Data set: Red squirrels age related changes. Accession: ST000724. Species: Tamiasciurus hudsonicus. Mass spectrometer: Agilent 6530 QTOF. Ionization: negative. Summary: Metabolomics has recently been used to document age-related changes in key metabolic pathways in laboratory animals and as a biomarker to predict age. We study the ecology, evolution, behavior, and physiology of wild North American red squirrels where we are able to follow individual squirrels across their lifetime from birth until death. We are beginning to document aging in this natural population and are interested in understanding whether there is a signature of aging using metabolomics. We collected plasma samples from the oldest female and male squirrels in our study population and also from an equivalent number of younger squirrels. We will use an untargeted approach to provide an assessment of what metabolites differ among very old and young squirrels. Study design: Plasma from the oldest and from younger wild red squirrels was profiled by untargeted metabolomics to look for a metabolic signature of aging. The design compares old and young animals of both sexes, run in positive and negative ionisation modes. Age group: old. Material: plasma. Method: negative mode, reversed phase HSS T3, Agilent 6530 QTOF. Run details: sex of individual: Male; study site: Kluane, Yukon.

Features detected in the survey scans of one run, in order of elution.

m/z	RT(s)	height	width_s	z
826.528	1345	6.9e3	6	1
463.299	1345	2.7e3	4	-
387.136	1345	2.2e3	4	-
473.363	1345	2.2e3	3	-
760.550	1345	1.8e3	4	1
571.476	1345	1.7e3	6	-
842.529	1345	1.4e3	7	1
652.294	1346	6.8e3	6	-
528.301	1346	2.8e3	5	-
465.310	1346	2.1e3	4	-
714.506	1346	2.0e3	9	1
273.207	1346	1.7e3	2	-
281.249	1346	1.6e3	5	-
399.276	1347	8.8e3	3	-
906.588	1347	5.1e3	3	1
421.205	1347	2.3e3	4	-
395.188	1347	2.2e3	3	-
445.296	1347	1.4e3	3	-
653.297	1347	3.3e3	6	1
957.600	1347	2.0e3	3	-
437.323	1347	1.4e3	4	-
546.285	1348	6.9e3	3	1
301.218	1348	4.9e3	3	-
638.277	1348	4.8e3	7	1
489.311	1348	3.8e3	7	1
696.306	1348	2.6e3	7	-
578.221	1348	1.7e3	4	-
714.279	1348	1.6e3	5	1
592.362	1348	9.3e3	4	-
297.243	1348	8.3e3	4	1
702.322	1348	5.3e3	4	1
832.518	1348	3.7e3	8	1
625.319	1348	2.0e3	4	-
987.644	1348	1.8e3	6	1
467.322	1348	1.5e3	6	-
770.315	1348	1.4e3	3	-
624.308	1349	5.0e3	3	-
339.217	1349	5.0e3	4	-
792.575	1349	3.6e3	3	-
354.152	1349	3.0e3	3	-
560.329	1349	1.5e3	4	-
119.909	1349	1.4e3	6	-
356.130	1349	6.4e3	4	-
593.275	1349	2.0e3	6	-
457.289	1349	1.7e3	6	-
248.964	1349	1.4e3	5	-
524.336	1350	9.3e3	3	1
273.208	1350	9.0e3	2	1
748.549	1350	8.6e3	3	1
582.358	1350	7.1e3	3	1
346.102	1350	6.1e3	3	-
353.198	1350	4.8e3	12	1
539.343	1350	4.7e3	2	-
375.133	1350	4.2e3	5	1
400.157	1350	4.1e3	4	-
363.176	1350	3.5e3	3	-
313.169	1350	3.1e3	6	-
816.538	1350	2.9e3	3	1
348.100	1350	2.3e3	3	-
596.337	1350	2.2e3	4	-
608.329	1350	1.9e3	4	-
342.151	1350	1.8e3	4	-
431.171	1350	1.8e3	3	-
514.306	1350	1.8e3	2	-
433.117	1350	1.7e3	3	-
136.892	1350	1.6e3	6	-
573.492	1350	6.4e3	4	1
559.477	1350	6.1e3	4	1
285.161	1350	3.8e3	3	-
606.334	1350	3.3e3	2	-
739.539	1350	3.1e3	3	1
439.341	1350	2.9e3	3	1
414.136	1350	2.4e3	5	-
608.336	1350	1.8e3	4	-
323.184	1350	1.8e3	6	-
788.538	1350	1.7e3	5	-
344.280	1350	1.4e3	4	-
736.550	1351	8.7e3	3	1
528.313	1351	3.5e3	3	1
804.537	1351	2.3e3	3	-
814.531	1351	1.6e3	5	1
945.634	1351	1.5e3	3	-
612.307	1351	5.6e3	4	-
640.294	1351	5.3e3	3	1
690.323	1351	5.1e3	3	-
494.326	1351	4.8e3	4	1
850.616	1351	3.5e3	3	1
820.519	1351	3.1e3	3	1
627.286	1351	2.0e3	2	-
413.254	1351	2.0e3	3	-
421.280	1351	1.8e3	3	-
680.304	1351	1.8e3	5	-
415.285	1352	8.1e3	4	1
379.273	1352	4.2e3	21	-
363.251	1352	3.4e3	5	-
975.645	1352	2.6e3	3	1
614.310	1352	2.1e3	4	-
758.313	1352	2.0e3	3	-
174.956	1352	1.9e3	7	-
413.336	1352	9.4e3	3	1
369.240	1352	3.4e3	7	-
864.566	1352	1.8e3	20	-
338.155	1352	1.8e3	4	-
248.962	1352	1.7e3	13	-
285.243	1352	1.6e3	4	-
301.217	1353	9.3e3	3	1
339.236	1353	6.0e3	3	-
631.493	1353	1.5e3	3	-
660.353	1353	9.8e3	4	1
516.323	1353	6.0e3	3	-
406.145	1353	4.7e3	4	-
449.325	1353	3.9e3	5	1
325.273	1353	3.8e3	5	1
101.935	1353	2.8e3	14	-
645.555	1353	2.5e3	4	1
518.319	1353	2.3e3	3	-
532.337	1353	2.0e3	2	-
664.296	1353	2.0e3	3	1
854.550	1353	1.9e3	3	1
441.316	1353	1.8e3	3	-
459.307	1353	1.7e3	6	-
728.340	1353	1.7e3	4	-
438.299	1354	6.9e3	3	-
786.564	1354	6.6e3	4	1
650.327	1354	3.5e3	3	-
678.314	1354	2.3e3	2	-
415.122	1354	2.2e3	5	1
338.160	1354	1.6e3	8	-
758.569	1354	5.0e3	3	1
134.893	1354	4.2e3	8	-
798.562	1354	3.4e3	3	1
323.221	1354	3.4e3	2	-
392.167	1354	2.5e3	5	-
405.090	1354	2.4e3	2	-
382.264	1354	1.9e3	8	-
707.403	1354	1.8e3	3	-
347.217	1354	1.8e3	5	-
132.942	1354	1.6e3	10	-
136.889	1354	1.5e3	3	-
422.145	1354	1.5e3	4	-
892.577	1355	8.0e3	5	1
413.192	1355	7.9e3	3	1
398.115	1355	6.7e3	3	-
555.437	1355	5.7e3	3	-
877.626	1355	4.7e3	2	1
647.345	1355	4.0e3	3	-
265.218	1355	4.0e3	3	-
407.168	1355	3.4e3	5	-
403.160	1355	3.1e3	3	-
713.400	1355	2.9e3	2	-
457.281	1355	2.8e3	4	-
635.385	1355	2.5e3	3	-
649.341	1355	2.5e3	2	-
464.153	1355	2.5e3	5	-
431.157	1355	2.3e3	2	-
692.414	1355	2.1e3	4	1
481.181	1355	2.1e3	4	-
403.092	1355	1.7e3	3	-
872.611	1355	1.6e3	3	-
375.147	1355	1.6e3	5	-
299.241	1355	1.5e3	4	-
772.547	1355	1.5e3	3	1
957.575	1355	1.5e3	2	-
293.182	1355	1.4e3	11	-
914.609	1355	4.1e3	4	1
696.369	1355	2.7e3	7	1
858.533	1355	2.4e3	6	1
812.574	1355	2.1e3	3	1
940.607	1355	1.5e3	5	-
550.351	1355	1.4e3	3	-
657.368	1356	8.5e3	4	-
868.571	1356	7.7e3	3	1
450.172	1356	6.3e3	6	1
940.870	1356	1.9e3	4	1
937.572	1356	1.5e3	2	-
654.312	1356	6.5e3	3	-
297.243	1356	5.2e3	3	-
834.533	1356	3.7e3	4	1
985.660	1356	1.7e3	4	1
626.326	1357	5.2e3	6	-
658.387	1357	4.9e3	2	-
704.340	1357	4.5e3	3	-
508.342	1357	4.3e3	4	-
865.586	1357	3.4e3	5	1
614.365	1357	2.4e3	3	-
628.321	1357	2.2e3	3	-
974.704	1357	1.5e3	2	-
776.582	1357	8.1e3	3	1
426.170	1357	3.4e3	5	-
844.573	1357	2.6e3	3	1
609.370	1357	2.2e3	3	-
967.004	1357	1.8e3	500	-
440.151	1357	1.6e3	4	-
451.342	1358	7.9e3	5	1
413.307	1358	6.9e3	3	1
538.348	1358	2.1e3	4	-
706.387	1358	1.7e3	3	-
403.147	1358	1.5e3	4	-
391.124	1358	1.5e3	3	-
726.453	1358	1.4e3	4	-
397.215	1358	5.3e3	2	-
620.361	1358	4.3e3	3	-
634.391	1358	3.9e3	3	-
353.144	1359	8.1e3	3	1
299.224	1359	8.1e3	4	1
599.508	1359	6.4e3	4	1
585.493	1359	5.6e3	4	1
808.588	1359	5.5e3	3	1
464.313	1359	5.0e3	3	1
372.118	1359	4.1e3	3	-
529.425	1359	3.7e3	3	1
389.193	1359	3.2e3	2	-
431.315	1359	3.1e3	5	-
760.588	1359	3.0e3	2	-
590.361	1359	2.8e3	5	-
382.148	1359	2.6e3	3	-
331.230	1359	2.6e3	3	-
427.167	1359	2.3e3	4	-
587.499	1359	2.0e3	4	-
622.386	1359	1.9e3	4	-
794.594	1359	1.9e3	3	-
591.381	1359	1.6e3	3	-
374.116	1359	1.5e3	3	-
828.569	1359	1.4e3	2	-
876.579	1359	1.4e3	3	-
381.261	1359	8.9e3	4	1
337.154	1359	6.9e3	5	-
359.177	1359	6.1e3	3	1
401.147	1359	5.1e3	4	1
365.244	1359	3.5e3	2	-
437.193	1359	3.1e3	3	-
407.155	1359	3.0e3	2	-
420.119	1359	2.9e3	3	-
353.301	1359	2.5e3	5	1
289.195	1359	2.3e3	3	-
698.622	1359	2.3e3	13	1
379.160	1359	2.0e3	3	-
430.146	1359	1.8e3	5	-
375.270	1359	1.8e3	3	-
439.287	1360	8.7e3	2	1
686.370	1360	4.4e3	4	1
693.403	1360	3.0e3	3	-
373.312	1360	2.9e3	3	-
325.273	1360	2.7e3	4	-
692.383	1360	2.0e3	3	-
628.329	1360	1.5e3	2	-
730.399	1360	6.0e3	3	1
640.297	1360	3.6e3	5	-
830.595	1360	3.3e3	3	-
631.455	1360	2.7e3	4	-
594.378	1360	2.7e3	3	-
915.593	1360	2.4e3	5	1
658.518	1360	2.3e3	3	-
960.587	1360	2.0e3	3	-
653.516	1360	1.7e3	3	-
561.338	1361	6.4e3	6	-
705.371	1361	6.1e3	3	1
967.605	1361	5.6e3	3	1
964.876	1361	4.0e3	4	-
474.175	1361	3.6e3	6	1
347.224	1361	3.5e3	6	-
285.245	1361	2.0e3	3	-
488.155	1361	1.7e3	6	-
355.287	1361	3.3e3	3	-
450.303	1361	2.9e3	6	-
747.572	1361	1.7e3	3	-
901.595	1362	2.9e3	2	1
570.580	1362	1.6e3	4	-
508.343	1362	9.5e3	5	1
764.582	1362	6.8e3	3	1
587.509	1363	5.5e3	3	1
287.223	1363	4.2e3	3	-
573.493	1363	3.7e3	3	-
414.172	1363	3.0e3	2	-
349.173	1363	2.4e3	3	-
670.399	1363	1.9e3	3	-
291.232	1363	1.7e3	4	-
351.171	1363	1.7e3	3	-
841.588	1363	1.5e3	2	-
548.299	1363	3.4e3	3	-
989.622	1363	1.8e3	2	-
395.222	1364	9.3e3	3	1
653.455	1364	5.5e3	2	-
626.324	1364	4.2e3	2	-
734.426	1364	3.7e3	3	1
659.507	1364	3.6e3	3	1
476.189	1364	3.2e3	3	1
483.309	1364	3.0e3	4	-
965.623	1364	2.3e3	5	-
710.421	1364	8.2e3	2	1
943.636	1364	6.5e3	2	1
403.159	1364	4.9e3	2	-
299.259	1364	4.3e3	3	1
697.444	1364	1.7e3	3	-
724.407	1364	1.6e3	4	-
860.550	1364	1.4e3	7	-
363.208	1365	9.6e3	3	-
666.398	1365	9.4e3	3	1
870.587	1365	8.1e3	4	1
361.195	1365	6.0e3	2	-
422.134	1365	3.4e3	3	-
365.210	1365	3.2e3	3	-
907.675	1365	2.7e3	2	1
603.437	1365	2.3e3	4	-
439.339	1365	2.2e3	7	-
938.583	1365	2.2e3	5	-
862.556	1365	9.4e3	5	1
700.401	1365	6.2e3	4	1
466.168	1365	5.8e3	5	1
708.653	1365	2.8e3	8	-
275.170	1365	2.7e3	4	-
455.317	1365	2.7e3	4	-
852.609	1365	2.5e3	4	1
680.390	1365	2.2e3	3	-
934.639	1365	1.8e3	4	1
682.393	1365	1.7e3	4	-
924.652	1365	1.6e3	3	1
608.462	1365	1.5e3	7	-
789.540	1365	1.4e3	6	-
901.648	1365	1.4e3	2	-
883.679	1366	9.1e3	3	1
436.126	1366	8.7e3	3	1
661.401	1366	8.5e3	4	-
382.265	1366	7.7e3	4	-
397.221	1366	6.7e3	4	-
191.860	1366	5.8e3	2	-
945.647	1366	5.6e3	4	1
658.394	1366	5.5e3	4	-
193.857	1366	5.1e3	3	-
442.155	1366	5.1e3	3	1
663.397	1366	4.7e3	4	1
877.662	1366	4.6e3	3	1
153.869	1366	3.9e3	3	-
215.033	1366	3.4e3	4	-
179.056	1366	3.2e3	5	-
293.180	1366	3.2e3	5	-
396.142	1366	3.1e3	3	-
942.889	1366	3.0e3	4	1
197.808	1366	2.5e3	2	-
641.414	1366	2.5e3	3	-
963.624	1366	2.3e3	3	1
725.575	1366	2.1e3	4	1
110.976	1366	1.9e3	3	-
893.636	1366	1.8e3	3	-
433.176	1366	1.8e3	2	-
990.687	1366	1.7e3	3	1
752.412	1366	1.6e3	5	-
888.567	1366	1.6e3	5	-
910.623	1366	1.6e3	3	1
597.158	1366	1.5e3	3	-
585.365	1366	1.5e3	5	-
584.458	1366	1.5e3	4	-
672.429	1366	1.4e3	5	-
650.447	1366	8.0e3	3	-
443.317	1366	6.4e3	4	1
584.353	1366	5.0e3	3	-
459.292	1366	4.4e3	4	1
659.398	1366	4.1e3	4	1
423.234	1366	4.0e3	3	-
456.140	1366	3.7e3	3	-
951.664	1366	3.6e3	3	-
717.435	1366	3.5e3	4	1
640.407	1366	3.5e3	3	-
639.418	1366	3.4e3	4	-
424.157	1366	3.2e3	5	-
750.398	1366	2.7e3	4	1
155.865	1366	2.3e3	4	-
417.131	1366	2.1e3	2	-
457.133	1366	2.1e3	2	-
492.116	1366	2.0e3	3	-
586.349	1366	2.0e3	3	-
709.433	1366	1.9e3	6	-
736.390	1366	1.9e3	3	-
684.430	1366	1.9e3	4	-
494.108	1366	1.9e3	3	-
681.393	1366	1.7e3	4	-
425.158	1366	1.7e3	4	-
502.174	1366	1.7e3	3	-
488.161	1366	1.6e3	3	-
225.062	1366	1.5e3	5	-
473.305	1367	4.9e3	3	1
698.624	1367	4.1e3	6	1
708.441	1367	3.7e3	4	1
653.370	1367	2.4e3	3	-
746.436	1367	2.3e3	4	1
414.132	1367	2.2e3	4	-
407.171	1367	2.0e3	4	-
732.423	1367	2.0e3	6	1
707.411	1367	1.7e3	5	-
450.176	1367	1.7e3	7	-
754.410	1367	1.7e3	4	-
458.139	1367	1.6e3	5	-
738.385	1367	1.6e3	3	-
491.340	1367	1.6e3	2	-
382.166	1367	1.5e3	4	-
694.430	1367	4.3e3	4	1
483.193	1367	2.6e3	7	-
394.184	1367	1.7e3	3	-
453.356	1368	3.0e3	3	-
816.610	1368	2.7e3	6	1
